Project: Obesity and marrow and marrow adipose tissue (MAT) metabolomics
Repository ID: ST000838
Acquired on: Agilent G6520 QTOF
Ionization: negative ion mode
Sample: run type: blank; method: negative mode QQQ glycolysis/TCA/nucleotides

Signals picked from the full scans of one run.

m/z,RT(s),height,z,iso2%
290.907,956,7.2e2,-,-
532.309,956,4.7e2,-,-
314.905,956,4.6e2,-,-
358.159,956,4.4e2,-,-
282.256,956,4.2e2,-,-
235.925,956,3.5e2,-,-
486.254,957,7.3e2,-,-
291.091,957,7.1e2,-,-
471.263,957,4.9e2,-,-
460.241,957,4.6e2,-,-
440.872,957,4.3e2,-,-
170.835,958,8.1e2,-,-
311.906,958,7.9e2,-,-
499.277,958,3.7e2,-,-
155.865,958,3.3e2,-,-
257.931,959,8.1e2,-,-
504.294,959,7.0e2,-,-
527.280,959,6.0e2,-,-
316.066,959,5.2e2,-,-
415.179,959,3.8e2,-,-
331.100,959,3.8e2,-,-
130.087,960,4.4e2,-,-
270.901,961,6.3e2,-,-
491.268,961,5.7e2,-,-
514.290,961,5.0e2,-,-
367.884,961,4.9e2,-,-
367.066,961,3.5e2,-,-
303.233,961,3.2e2,-,-
119.036,962,6.1e2,-,-
442.869,962,5.6e2,-,-
313.910,962,4.0e2,-,-
531.293,963,6.6e2,-,-
485.269,963,5.0e2,-,-
350.868,963,4.7e2,-,-
176.048,963,4.5e2,-,-
310.104,963,3.5e2,-,-
272.885,964,5.3e2,-,-
471.259,964,5.2e2,-,-
502.263,964,4.5e2,-,-
360.143,965,3.6e2,-,-
194.905,966,7.7e2,-,-
326.020,967,6.5e2,-,-
155.947,967,3.7e2,-,-
460.236,967,3.3e2,-,-
311.903,968,6.6e2,-,-
402.998,968,6.6e2,-,-
288.074,968,3.4e2,-,-
176.046,969,5.1e2,-,-
446.235,969,4.7e2,-,-
330.920,969,4.5e2,-,-
172.840,970,6.7e2,-,-
314.907,970,5.9e2,-,-
276.051,970,5.9e2,-,-
261.057,970,5.0e2,-,-
505.280,971,7.5e2,-,-
637.332,971,5.1e2,-,-
532.319,971,4.8e2,-,-
401.200,971,4.7e2,-,-
317.095,971,3.7e2,-,-
517.287,972,7.7e2,-,-
325.173,972,6.4e2,-,-
329.091,972,5.2e2,-,-
460.227,972,4.6e2,-,-
560.875,972,3.3e2,-,-
124.007,973,4.9e2,-,-
372.867,973,3.7e2,-,-
358.160,973,3.4e2,-,-
636.359,973,3.2e2,-,-
663.341,974,7.4e2,-,-
174.838,974,4.3e2,-,-
304.064,974,3.8e2,-,-
343.999,975,6.5e2,-,-
191.022,975,6.5e2,-,-
335.904,975,5.9e2,-,-
371.873,975,4.2e2,-,-
449.296,975,4.2e2,-,-
474.848,975,4.2e2,-,-
375.184,975,3.6e2,-,-
440.877,975,3.5e2,-,-
290.912,976,5.4e2,-,-
259.927,976,4.8e2,-,-
108.902,976,3.4e2,-,-
446.238,977,6.0e2,-,-
330.925,977,6.0e2,-,-
136.934,977,5.4e2,-,-
421.226,977,4.3e2,-,-
671.337,978,5.7e2,-,-
347.088,978,5.0e2,-,-
419.215,980,5.7e2,-,-
665.334,980,4.6e2,-,-
272.888,980,4.1e2,-,-
372.864,980,3.9e2,-,-
293.890,981,6.3e2,-,-
367.887,981,4.8e2,-,-
445.238,981,4.4e2,-,-
528.291,981,3.9e2,-,-
637.346,982,4.5e2,-,-
474.255,982,3.7e2,-,-
172.838,983,5.3e2,-,-
124.008,983,4.3e2,-,-
